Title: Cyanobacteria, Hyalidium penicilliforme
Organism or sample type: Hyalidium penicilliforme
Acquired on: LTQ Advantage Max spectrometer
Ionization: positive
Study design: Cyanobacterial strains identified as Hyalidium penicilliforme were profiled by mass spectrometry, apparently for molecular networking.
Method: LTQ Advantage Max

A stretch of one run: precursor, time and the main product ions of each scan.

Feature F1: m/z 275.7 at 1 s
240.0	100
238.1	36
188.2	15
218.1	7
217.1	5
257.8	5
197.1	4
220.4	4
247.2	3
252.9	2
169.0	2

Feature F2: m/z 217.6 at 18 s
155.1	100
189.8	73
198.9	71
129.6	60
203.0	54
197.7	45
160.7	36
146.9	31
111.8	27
80.7	23
157.2	23
142.9	21
194.5	21
171.0	20
85.7	19
199.9	18
118.7	18
175.4	16
161.3	16
106.9	14
174.0	13
173.0	11
156.0	11
174.8	10
135.1	8
90.5	7
116.7	6
96.0	6

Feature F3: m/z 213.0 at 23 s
194.9	100
170.9	49
95.1	37
177.1	32
145.0	26
134.9	22
157.0	20
130.9	18
125.1	18
185.1	17
120.8	15
198.0	11
93.0	10
152.9	9
159.1	8
96.7	8
138.8	7
154.0	7
185.9	7
148.2	6
110.5	5
80.7	5
181.0	5
99.1	4
129.0	3
84.9	3
101.0	3
133.0	2

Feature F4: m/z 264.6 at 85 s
255.1	100
182.9	91
240.6	43
191.7	26
224.9	25
235.8	20
258.4	19
183.5	15
241.7	15
236.8	14
232.0	14
246.0	13
174.0	12
204.0	9
145.0	9
245.0	7
233.0	7
233.9	7
191.0	7
246.9	7
234.9	6
253.7	6
84.8	5
218.8	5
190.1	4
144.3	4
204.9	4
126.8	3

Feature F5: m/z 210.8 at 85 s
210.8	100
192.8	86
205.7	84
200.6	38
172.7	35
204.8	33
202.8	26
182.9	21
174.8	18
142.9	15
198.5	15
190.8	14
207.9	13
146.9	12
208.8	10
204.1	10
168.0	10
179.7	9
139.0	9
144.8	9
164.6	9
160.6	8
168.7	8
165.3	8
154.6	8
186.6	7
86.9	7
152.7	7

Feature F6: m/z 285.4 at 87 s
261.7	100
262.8	63
256.8	38
274.4	23
267.1	23
279.4	22
224.5	18
235.1	18
243.6	18
260.8	17
275.7	17
198.9	16
208.7	15
273.7	15
225.6	13
278.7	12
280.4	11
257.9	11
164.6	10
207.9	9
238.6	9
209.7	9
241.0	9
232.5	9
256.0	9
199.8	8
226.6	8
146.6	8

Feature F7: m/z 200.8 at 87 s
184.0	100
190.7	52
141.7	28
169.0	22
186.2	17
155.0	17
200.7	15
183.0	13
140.8	12
176.7	10
180.4	10
172.7	8
188.8	8
74.8	7
175.0	6
162.7	6
73.8	5
195.8	5
171.8	4
97.8	4
152.3	4
178.7	4
107.8	4
197.4	4
120.0	3
112.9	3
124.0	2
104.9	2

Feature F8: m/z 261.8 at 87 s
238.7	100
256.5	22
237.7	10
261.6	10
255.6	9
243.4	8
244.1	6
147.9	6
219.7	4
245.4	4
233.9	3
201.7	3
247.8	3
229.3	3
217.9	3
224.4	3
220.7	3
112.8	3
187.6	3
216.1	2
246.8	2
252.1	2
203.6	2
157.9	2
252.7	2
181.0	2
219.0	2

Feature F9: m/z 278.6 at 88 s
216.7	100
255.7	84
218.7	64
250.9	35
246.0	34
273.1	34
220.8	31
254.7	27
260.7	27
273.8	27
259.9	20
234.2	19
235.7	19
278.4	18
232.8	18
217.9	17
199.0	17
258.8	12
269.7	12
141.0	11
247.1	10
268.7	10
237.7	9
236.7	9
248.3	9
276.2	9
249.5	9
267.7	9

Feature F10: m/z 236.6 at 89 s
231.5	100
213.7	71
230.7	20
213.0	15
222.7	14
143.9	11
195.7	10
211.5	10
221.7	8
158.7	6
99.8	5
193.6	4
219.1	2
86.7	2
236.7	2

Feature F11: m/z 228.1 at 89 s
141.9	100
217.6	38
222.8	20
95.9	6
213.8	3
123.7	3
186.7	3
210.0	3
200.1	2
204.7	2

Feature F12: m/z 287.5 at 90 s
210.6	100
263.7	60
264.6	37
192.9	33
282.4	33
258.7	29
281.2	22
268.8	20
228.5	17
211.6	14
229.6	13
250.9	12
269.9	11
276.3	10
262.7	9
219.6	9
143.8	8
280.1	8
255.1	8
218.6	8
193.9	8
241.0	7
272.7	7
254.5	7
226.6	7
277.3	6
245.8	6
278.6	5

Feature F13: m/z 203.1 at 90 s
157.0	100
175.0	86
184.9	62
192.6	35
160.8	32
146.7	29
198.8	19
202.8	19
174.4	18
128.9	16
115.9	15
143.9	14
191.8	14
178.4	14
59.8	12
98.9	10
85.8	10
142.7	10
176.6	7
179.7	7
198.0	7
190.6	7
160.1	5
180.7	5
172.7	4
158.9	4
116.7	3
188.2	3

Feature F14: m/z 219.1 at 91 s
142.6	100
213.5	30
124.8	26
195.7	12
176.8	2

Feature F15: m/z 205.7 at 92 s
200.7	100
182.7	10
127.8	4
180.8	3

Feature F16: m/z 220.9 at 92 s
144.6	100
215.6	36
126.8	24
197.8	14
202.8	9
178.6	5
220.6	5
214.7	5
160.7	4
174.7	4
210.7	4
142.6	4
192.9	3
206.6	3
141.1	2
218.8	2

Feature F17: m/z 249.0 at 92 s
225.7	100
243.4	19
188.9	10
230.9	6
218.9	5
187.1	5
242.5	4
172.7	3
190.8	3
234.7	2
176.7	2

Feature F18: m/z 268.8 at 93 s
245.6	100
208.7	14
210.6	10
254.6	10
263.6	7
268.5	6
207.9	6
250.9	5
136.0	5
250.2	4
237.1	4
248.4	3
226.1	2
225.3	2

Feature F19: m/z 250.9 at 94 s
227.6	100
245.5	27
190.7	12
236.7	11
232.9	6
164.8	6
250.6	5
220.8	5
174.7	4
222.7	4
244.4	4
192.8	2
204.7	2
208.6	2

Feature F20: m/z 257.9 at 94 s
234.7	100
252.5	31
233.8	19
247.7	12
181.7	7
197.7	5
251.5	5
214.0	3
230.0	2
257.7	2
240.0	2

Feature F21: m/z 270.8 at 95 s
247.5	100
210.8	89
194.7	63
177.0	48
252.9	33
232.5	33
208.6	29
212.8	27
256.6	22
194.0	19
270.5	17
260.2	15
226.9	15
214.7	14
246.2	13
209.8	12
268.7	12
265.0	12
258.3	11
221.0	11
234.9	11
211.9	9
238.9	9
228.1	7
262.8	7
226.1	6
238.0	6
229.0	6

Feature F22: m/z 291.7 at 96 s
275.9	100
268.6	97
232.0	52
215.6	31
230.9	26
267.8	22
286.6	16
230.1	15
248.9	12
277.0	11
262.9	11
233.0	10
214.9	10
273.2	10
291.6	10
259.9	8
285.4	8
262.2	7
143.9	7
274.1	7
213.9	6
252.3	6
159.9	5
288.5	5
265.5	5
188.1	5
196.9	5
289.5	5

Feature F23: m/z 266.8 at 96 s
243.6	100
208.7	60
248.8	42
252.6	34
134.9	33
261.5	22
246.8	16
242.8	15
247.8	12
256.7	11
266.6	11
238.9	11
223.3	11
235.1	9
206.0	9
260.7	8
206.9	8
210.3	8
234.3	8
190.8	7
256.0	7
221.9	7
258.7	6
237.8	6
188.9	6
257.5	6
150.0	5
224.6	5

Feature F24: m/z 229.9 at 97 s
215.6	100
224.5	61
219.6	37
229.6	23
135.9	22
144.8	22
212.1	13
213.8	11
206.8	10
162.3	10
201.6	9
153.8	7
227.6	7
144.0	6
195.7	6
185.9	6
122.6	6
197.3	4
217.6	4
213.2	4
203.9	4
209.8	3
130.4	3
153.0	3
183.9	3
194.0	3
206.0	3
202.4	3

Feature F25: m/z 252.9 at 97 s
234.7	100
238.8	24
252.5	22
229.7	18
247.6	13
238.1	7
220.9	7
175.0	5
229.1	4
164.7	4
247.0	4
217.0	4
174.4	2
192.9	2
157.1	2

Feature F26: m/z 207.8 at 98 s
202.7	100
184.8	7
182.6	5
127.7	4
207.8	3
129.7	2

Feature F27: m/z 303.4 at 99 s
244.1	100
288.1	29
289.6	13
245.1	10
215.2	6
285.0	5
200.0	5
232.1	4
279.8	2
235.0	2

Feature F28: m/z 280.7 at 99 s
223.5	100
266.8	96
219.8	47
220.8	45
204.7	44
263.1	27
218.7	26
204.0	23
257.7	20
238.5	20
222.2	17
261.7	17
270.6	16
280.7	16
217.9	14
248.4	13
275.4	11
262.3	10
213.7	10
268.9	10
229.1	10
272.4	9
260.7	9
205.8	9
269.9	8
244.9	8
234.4	8
251.0	8

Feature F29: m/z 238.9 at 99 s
224.7	100
233.6	41
215.7	35
220.8	18
160.9	13
238.7	9
178.7	8
83.8	6
232.9	6
196.5	4
215.1	4
172.6	2

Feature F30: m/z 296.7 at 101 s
282.6	100
235.7	81
219.8	30
236.6	25
220.8	21
238.6	21
268.7	20
198.8	18
253.5	18
279.0	16
291.3	12
278.2	12
273.6	12
227.4	10
252.7	10
250.5	10
286.7	9
264.8	9
219.0	9
216.6	7
296.8	7
254.4	7
242.6	7
202.6	7
285.8	6
267.8	6
294.8	5
234.7	5

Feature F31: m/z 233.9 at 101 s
233.7	100
215.8	65
228.6	24
210.7	19
173.9	18
171.9	18
191.7	15
219.8	14
187.9	13
205.9	13
202.0	12
203.5	11
223.7	10
164.6	10
198.2	10
231.6	9
175.0	8
218.8	7
160.0	6
221.7	5
173.0	5
191.0	4
217.1	4
154.9	4
196.1	4
141.9	3
199.4	3
104.8	3

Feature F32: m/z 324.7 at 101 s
301.7	100
324.7	12
310.1	11
318.9	11
306.0	10
295.7	10
248.8	9
288.2	7
292.1	7
296.6	6
264.7	6
305.3	5
266.2	5
322.6	5
263.8	4
248.1	4
266.9	4
308.5	4
226.8	4
286.0	3
314.2	3
269.6	3
297.3	3
283.8	3
249.9	2
312.2	2
276.2	2
294.9	2

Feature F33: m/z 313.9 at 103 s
299.7	100
290.8	28
308.2	28
307.2	5
290.0	4
313.7	3
295.7	2

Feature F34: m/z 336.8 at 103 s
318.1	100
260.9	92
331.6	79
258.8	67
331.0	64
276.5	64
278.3	58
296.5	54
326.3	53
308.7	50
336.6	50
313.5	49
327.3	44
260.3	42
333.9	40
316.8	36
314.5	30
328.1	28
298.7	26
301.3	25
257.8	24
322.2	22
277.7	22
241.0	21
291.2	19
238.0	19
318.9	18
280.0	18

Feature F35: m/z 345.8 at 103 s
285.8	100
268.8	74
317.8	62
326.8	59
322.8	54
284.5	53
331.7	46
269.6	45
270.6	44
334.8	42
251.0	42
304.1	38
327.9	37
248.5	31
339.4	31
345.5	29
302.0	29
271.6	28
288.6	27
301.0	26
340.5	25
268.1	23
283.8	22
316.8	20
324.6	19
307.9	18
286.9	18
249.7	18

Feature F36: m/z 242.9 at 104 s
197.1	100
166.7	46
182.7	42
224.7	35
164.8	33
206.8	27
242.6	23
228.9	22
228.3	22
224.1	16
148.9	16
200.1	12
162.9	9
199.2	9
210.9	8
226.7	8
231.8	8
216.4	7
232.7	7
214.6	7
222.9	5
219.8	5
202.1	5
200.9	5
174.2	4
218.7	3
146.8	3
191.1	3

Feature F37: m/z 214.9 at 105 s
172.5	100
154.7	95
209.7	55
156.8	11
204.5	8
138.8	7
208.8	7
214.8	6
136.9	5
186.9	4
200.9	4
191.8	3
200.3	3
196.4	3
190.6	2

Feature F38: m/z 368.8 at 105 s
350.9	100
345.6	90
354.7	84
350.2	75
292.6	63
363.1	61
369.0	60
340.0	54
348.3	51
291.9	43
308.8	30
332.6	24
214.8	21
365.8	21
344.7	20
335.9	20
296.7	20
307.9	20
274.6	19
362.3	19
326.6	18
277.2	18
259.1	18
290.4	18
364.9	17
257.4	17
340.8	17
363.7	16

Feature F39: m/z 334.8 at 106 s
258.5	100
316.2	65
334.7	61
329.5	56
312.2	55
317.0	53
311.6	47
276.6	36
274.3	33
275.4	29
320.2	29
240.0	28
324.0	26
292.7	23
273.5	23
240.9	23
271.7	22
325.0	20
310.8	19
253.7	18
256.6	18
315.1	18
294.2	17
294.8	17
305.4	16
321.0	16
159.0	14
322.4	14

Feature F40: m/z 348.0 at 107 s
324.6	100
333.6	87
287.9	56
329.5	54
342.2	53
304.2	47
289.3	38
302.2	34
303.2	33
309.6	23
271.1	23
307.7	22
319.5	20
347.7	18
328.8	18
308.8	17
270.5	15
330.2	15
315.8	15
253.5	14
272.9	13
297.8	13
339.9	12
318.0	12
345.3	12
320.3	12
236.5	12
299.8	12

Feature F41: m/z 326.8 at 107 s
303.8	100
298.7	59
303.0	22
250.8	18
326.9	16
268.5	14
308.0	12
312.4	11
316.5	10
297.9	10
211.0	9
318.0	9
308.7	8
248.8	8
266.8	8
286.3	8
321.3	8
246.2	8
258.2	7
272.4	7
323.3	7
240.9	7
232.9	7
315.2	5
320.7	4
284.6	4
252.0	4
171.1	3

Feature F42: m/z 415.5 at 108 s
391.6	100
354.2	89
400.7	69
338.7	39
354.8	39
396.1	38
372.1	31
396.9	22
375.1	19
392.5	18
386.6	17
385.5	16
401.6	15
394.3	14
373.8	11
397.9	11
393.7	11
344.8	10
382.8	10
336.4	10
355.8	9
378.9	9
353.0	9
410.5	8
405.6	8
288.4	8
339.8	8
370.4	7

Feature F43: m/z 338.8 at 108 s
280.6	100
278.6	67
296.5	62
320.5	61
333.5	53
324.9	47
338.6	40
328.0	40
316.5	39
262.7	35
330.4	35
318.1	33
310.8	31
315.6	29
260.9	28
252.8	23
186.0	21
257.3	21
292.2	21
308.1	20
295.7	20
277.5	19
324.2	19
294.7	18
266.1	17
314.1	17
262.1	17
336.2	16

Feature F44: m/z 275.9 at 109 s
247.8	100
257.9	57
265.5	45
230.0	33
261.7	28
215.8	21
252.6	17
240.1	15
244.1	15
199.8	14
270.1	13
275.7	13
143.9	12
212.0	12
264.9	12
232.0	12
185.0	11
270.8	11
164.9	11
197.9	11
217.5	10
233.6	10
259.1	9
267.9	9
247.1	9
196.7	8
179.8	8
216.6	8

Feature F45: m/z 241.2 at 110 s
226.8	100
222.8	59
196.1	32
235.5	28
164.9	26
127.8	23
216.7	20
231.8	20
217.7	17
212.8	17
230.2	17
182.1	16
209.0	16
230.9	15
220.7	14
182.8	14
181.1	13
226.0	13
178.9	12
198.9	11
198.0	11
215.0	11
224.0	10
174.7	9
228.6	9
232.7	9
234.7	8
83.7	8

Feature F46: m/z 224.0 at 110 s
218.6	100
178.0	15
164.8	11
200.7	11
205.9	11
192.1	7
163.8	5
196.0	5
167.9	4
217.2	4
213.7	3

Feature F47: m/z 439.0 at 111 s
410.5	100
409.8	19
393.0	11
415.5	10
420.1	4
424.8	2
361.1	2
259.1	2
408.5	2

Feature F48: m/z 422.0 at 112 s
398.7	100
407.7	73
403.2	54
404.0	39
367.2	35
416.0	34
393.3	19
364.7	14
398.1	14
325.7	14
345.5	13
414.1	13
390.3	11
370.4	10
307.3	9
354.5	9
344.4	9
346.8	8
363.8	8
391.8	8
412.6	8
385.7	7
406.9	7
394.0	7
310.2	7
384.6	6
328.0	6
401.0	6

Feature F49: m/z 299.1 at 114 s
281.0	100
284.8	20
222.6	20
238.5	13
275.5	12
204.9	11
266.9	9
270.8	7
220.8	6
293.5	6
284.0	5
222.0	5
239.1	5
290.0	4
292.7	4
252.9	4
272.4	4
299.2	3
288.7	3
278.4	3
262.9	3
282.0	3
274.5	3
200.7	3
287.9	3
279.5	3
223.7	3
194.8	3

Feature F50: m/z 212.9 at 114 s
184.9	100
212.7	94
202.7	87
198.0	45
198.9	37
144.0	36
207.7	31
181.1	23
170.8	23
184.2	21
195.0	19
158.0	17
167.0	16
200.4	15
190.8	15
188.5	15
154.4	11
168.1	11
133.9	10
196.0	9
127.0	9
165.0	8
187.2	8
136.8	8
176.7	7
203.7	7
145.0	6
189.8	6

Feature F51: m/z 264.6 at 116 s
246.1	100
241.5	100
255.3	56
183.2	40
246.9	38
233.0	21
235.8	20
231.9	17
236.8	17
204.0	16
256.0	12
243.7	11
204.8	11
250.7	11
192.1	10
235.1	10
174.0	9
233.7	9
245.1	9
191.0	8
259.3	8
225.2	7
190.2	7
225.9	6
218.0	6
144.9	6
249.5	6
248.2	6
